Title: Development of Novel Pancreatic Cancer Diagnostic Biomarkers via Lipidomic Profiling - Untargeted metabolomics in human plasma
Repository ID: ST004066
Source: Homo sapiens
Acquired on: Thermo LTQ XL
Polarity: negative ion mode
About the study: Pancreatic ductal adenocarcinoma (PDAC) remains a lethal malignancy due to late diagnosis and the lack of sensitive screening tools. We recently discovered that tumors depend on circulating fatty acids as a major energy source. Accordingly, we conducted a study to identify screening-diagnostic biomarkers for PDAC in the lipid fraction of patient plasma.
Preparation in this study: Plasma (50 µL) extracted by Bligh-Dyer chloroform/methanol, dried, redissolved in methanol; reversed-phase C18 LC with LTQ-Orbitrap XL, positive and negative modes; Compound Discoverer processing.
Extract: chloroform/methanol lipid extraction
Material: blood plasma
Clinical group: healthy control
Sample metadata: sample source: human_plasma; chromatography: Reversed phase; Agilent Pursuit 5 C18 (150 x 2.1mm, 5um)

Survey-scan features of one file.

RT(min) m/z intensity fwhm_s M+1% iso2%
6.52 138.0 2.8e4 43 - -
6.56 824.5 9.7e4 7 48 -
6.56 239.1 2.2e4 21 - -
6.63 250.1 9.4e4 23 - -
6.63 155.0 3.9e4 20 - -
6.63 163.0 1.8e4 37 - -
6.65 826.6 4.4e4 6 52 -
6.65 91.0 3.0e4 16 - -
6.65 801.5 2.1e4 5 - -
6.65 129.0 2.0e4 8 - -
6.66 103.0 2.2e4 4 - -
6.71 737.5 1.2e4 7 - -
6.72 747.6 2.6e5 8 43 11
6.85 850.6 7.5e4 10 53 15
6.91 773.6 1.3e4 4 - -
6.92 776.5 1.8e4 5 - -
6.92 131.1 1.3e4 20 - -
6.97 582.5 2.5e4 6 - -
7.00 826.6 8.8e4 7 55 14
7.08 802.6 1.1e5 16 50 13
7.08 129.0 2.7e4 32 - -
7.14 271.2 7.1e3 5 - -
7.22 746.5 1.4e4 6 - -
7.29 103.0 3.7e4 9 - -
7.30 829.6 3.7e4 18 - -
7.30 187.1 2.8e4 35 - -
7.30 131.1 1.6e4 4 - -
7.38 187.1 2.6e4 5 - -
7.39 772.5 4.6e4 5 - -
7.42 495.3 4.0e4 10 - -
7.42 141.0 3.3e4 8 - -
7.43 722.5 2.9e5 6 42 9
7.43 395.4 4.3e4 12 - -
7.43 409.4 3.7e4 10 - -
7.43 293.2 2.6e4 9 - -
7.45 423.4 4.3e4 11 - -
7.45 828.6 7.1e4 20 - -
7.45 469.3 3.0e4 8 - -
7.45 115.1 2.5e4 2 - -
7.51 113.0 1.8e6 8 2 -
